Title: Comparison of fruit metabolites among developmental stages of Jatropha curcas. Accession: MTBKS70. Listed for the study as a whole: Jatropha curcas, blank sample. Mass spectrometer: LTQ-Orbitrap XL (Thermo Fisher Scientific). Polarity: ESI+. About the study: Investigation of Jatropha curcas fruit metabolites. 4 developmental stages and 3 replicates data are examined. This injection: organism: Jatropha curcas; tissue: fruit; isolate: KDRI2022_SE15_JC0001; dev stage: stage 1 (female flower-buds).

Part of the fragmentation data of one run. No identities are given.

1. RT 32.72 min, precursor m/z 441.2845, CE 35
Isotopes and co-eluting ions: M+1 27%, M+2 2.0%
"m/e","Intensity"
"405.1897","999"
"423.0918","912"

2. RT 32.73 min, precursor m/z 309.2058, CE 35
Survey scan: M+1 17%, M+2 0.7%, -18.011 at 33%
"m/e","Intensity"
"273.1764","106"
"291.1616","999"

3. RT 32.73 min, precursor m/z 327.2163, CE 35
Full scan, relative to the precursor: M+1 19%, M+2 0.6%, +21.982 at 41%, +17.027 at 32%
"m/e","Intensity"
"291.1957","230"
"309.1357","999"

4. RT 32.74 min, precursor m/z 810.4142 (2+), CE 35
"m/e","Intensity"
"666.1812","300"
"680.0433","896"
"736.4122","999"
"737.0297","800"
"787.8428","171"
"788.5109","154"
"801.9561","703"
"1164.4567","321"
"1165.4941","218"
"1221.5312","156"

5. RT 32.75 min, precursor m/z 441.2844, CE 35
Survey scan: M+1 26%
"m/e","Intensity"
"405.2359","999"
"423.1015","970"

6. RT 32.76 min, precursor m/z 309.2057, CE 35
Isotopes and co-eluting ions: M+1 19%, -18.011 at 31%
"m/e","Intensity"
"273.1985","121"
"291.1986","999"
"292.2732","51"

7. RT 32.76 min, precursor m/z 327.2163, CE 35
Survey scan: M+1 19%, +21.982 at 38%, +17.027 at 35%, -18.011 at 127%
"m/e","Intensity"
"291.3195","215"
"309.0710","999"

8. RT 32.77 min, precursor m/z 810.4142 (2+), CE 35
"m/e","Intensity"
"666.0906","249"
"680.0480","912"
"722.3880","157"
"736.3712","999"
"737.0051","805"
"788.5239","128"
"801.8798","538"
"1065.4763","152"
"1164.4668","333"
"1165.5154","179"

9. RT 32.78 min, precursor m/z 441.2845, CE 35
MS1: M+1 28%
"m/e","Intensity"
"405.2096","999"
"423.0787","947"

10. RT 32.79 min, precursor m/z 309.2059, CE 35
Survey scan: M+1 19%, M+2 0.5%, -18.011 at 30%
"m/e","Intensity"
"273.2215","116"
"291.1743","999"
"292.2466","42"

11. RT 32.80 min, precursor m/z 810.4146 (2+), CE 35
"m/e","Intensity"
"666.0589","133"
"679.7642","314"
"680.5069","308"
"722.4633","103"
"736.5688","999"
"737.4998","207"
"788.1085","186"
"801.7333","152"
"1164.4865","199"
"1165.5399","107"

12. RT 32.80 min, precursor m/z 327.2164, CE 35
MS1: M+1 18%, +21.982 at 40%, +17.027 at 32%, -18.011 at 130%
"m/e","Intensity"
"291.3049","150"
"309.2617","999"
